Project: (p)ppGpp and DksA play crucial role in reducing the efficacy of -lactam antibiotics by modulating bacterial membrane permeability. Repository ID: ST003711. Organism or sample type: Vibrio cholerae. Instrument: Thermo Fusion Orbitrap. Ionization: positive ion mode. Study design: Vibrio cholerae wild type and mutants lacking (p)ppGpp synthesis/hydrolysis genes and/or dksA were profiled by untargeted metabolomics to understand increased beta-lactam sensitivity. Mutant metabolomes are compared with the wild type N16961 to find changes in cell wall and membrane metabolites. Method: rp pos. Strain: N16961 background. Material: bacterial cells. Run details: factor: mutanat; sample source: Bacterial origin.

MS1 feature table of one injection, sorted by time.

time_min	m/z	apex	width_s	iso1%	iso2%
7.55	148.9758	1.8e4	16	-	-
7.55	302.2076	1.3e4	9	-	-
7.55	121.0166	9.9e3	348	-	-
7.55	313.2738	7.8e3	301	-	-
7.55	253.2162	7.7e3	28	-	-
7.55	159.1016	6.6e3	190	-	-
7.55	151.0752	5.7e3	14	-	-
7.55	167.0228	5.2e3	35	-	-
7.55	136.0758	4.9e3	16	-	-
7.55	118.0945	4.6e3	30	-	-
7.55	93.0700	4.3e3	16	-	-
7.55	168.9804	3.8e3	23	-	-
7.58	560.3281	2.7e4	7	-	-
7.58	667.7228	2.2e4	11	-	-
7.58	237.2213	1.1e4	432	-	-
7.58	123.0805	9.4e3	142	-	-
7.58	191.0679	8.6e3	19	-	-
7.58	668.2243	7.7e3	16	-	-
7.58	222.1126	3.5e3	23	-	-
7.61	586.6503	2.7e4	7	105	-
7.61	169.0859	9.5e3	16	-	-
7.61	284.2949	9.5e3	349	-	-
7.61	255.1955	5.8e3	34	-	-
7.61	137.0296	5.2e3	167	-	-
7.61	207.1591	5.2e3	44	-	-
7.61	168.0080	4.3e3	34	-	-
7.64	342.2389	1.7e4	9	-	-
7.64	223.1693	6.7e3	305	-	-
7.64	175.0730	6.5e3	11	-	-
7.64	217.8672	4.9e3	16	-	-
7.64	224.0633	4.4e3	25	-	-
7.64	345.1950	4.0e3	34	-	-
7.64	219.0619	4.0e3	12	-	-
7.67	193.0835	1.6e4	11	-	-
7.67	205.0119	9.5e3	131	-	-
7.67	104.0788	4.0e3	30	-	-
7.67	185.1900	3.5e3	18	-	-
7.69	162.9914	3.5e4	110	-	-
7.69	269.2476	1.8e4	521	-	-
7.69	88.9911	8.8e3	151	-	-
7.69	453.5781	5.7e3	9	-	-
7.69	172.9786	5.7e3	14	-	-
7.69	104.0707	5.3e3	23	-	-
7.69	139.0503	5.2e3	57	-	-
7.69	153.0063	4.8e3	16	-	-
7.69	253.2527	4.7e3	14	-	-
7.69	129.0547	4.1e3	9	-	-
7.69	110.1047	4.1e3	12	-	-
7.69	237.1461	4.0e3	11	-	-
7.72	112.1203	8.7e3	149	-	-
7.72	199.0965	6.0e3	74	-	-
7.72	179.0679	4.4e3	21	-	-
7.72	256.0793	3.8e3	18	-	-
7.72	242.2195	3.4e3	14	-	-
7.75	203.1278	1.4e4	7	-	-
7.75	374.2288	1.1e4	9	-	-
7.75	157.0859	8.8e3	257	-	-
7.75	171.1014	8.5e3	11	-	-
7.75	128.1071	6.4e3	138	-	-
7.75	151.0751	6.1e3	14	-	-
7.75	223.0950	5.7e3	51	-	-
7.75	201.1122	5.4e3	53	-	-
7.75	428.3819	4.8e3	25	-	-
7.75	172.1414	4.5e3	19	-	-
7.75	243.1956	4.2e3	18	-	-
7.78	183.0628	2.5e4	7	-	-
7.78	373.1046	5.4e3	23	-	-
7.78	237.1852	5.0e3	18	-	-
7.78	141.0659	4.1e3	25	-	-
7.78	178.9637	3.8e3	12	-	-
7.78	110.0601	3.7e3	11	-	-
7.81	148.9758	1.9e4	85	-	-
7.81	259.2269	8.2e3	129	-	-
7.81	115.1118	5.0e3	16	-	-
7.81	126.0551	4.5e3	16	-	-
7.81	280.0968	4.2e3	19	-	-
7.81	135.9999	4.2e3	9	-	-
7.81	195.1016	3.9e3	11	-	-
7.84	127.0347	3.5e4	186	-	-
7.84	177.1122	2.2e4	11	-	-
7.84	218.0280	1.1e4	34	-	-
7.84	662.9137	1.0e4	7	72	-
7.84	235.1905	5.0e3	16	-	-
7.87	344.2545	2.9e4	9	-	-
7.87	131.1068	8.9e3	9	-	-
7.87	123.0034	8.4e3	106	-	-
7.87	134.0380	5.0e3	30	-	-
7.87	520.1392	4.9e3	62	-	-
7.87	306.2429	4.0e3	25	-	-
7.90	129.0303	1.9e4	131	-	-
7.90	193.0836	1.7e4	9	-	-
7.90	153.0911	1.7e4	110	-	-
7.90	195.0628	1.5e4	11	-	-
7.90	183.0992	1.1e4	34	-	-
7.90	109.0649	9.7e3	312	-	-
7.90	288.2251	8.6e3	355	-	-
7.90	122.0094	8.0e3	21	-	-
7.90	137.0596	7.3e3	64	-	-
7.90	93.0700	5.5e3	14	-	-
7.90	158.9631	5.3e3	64	-	-
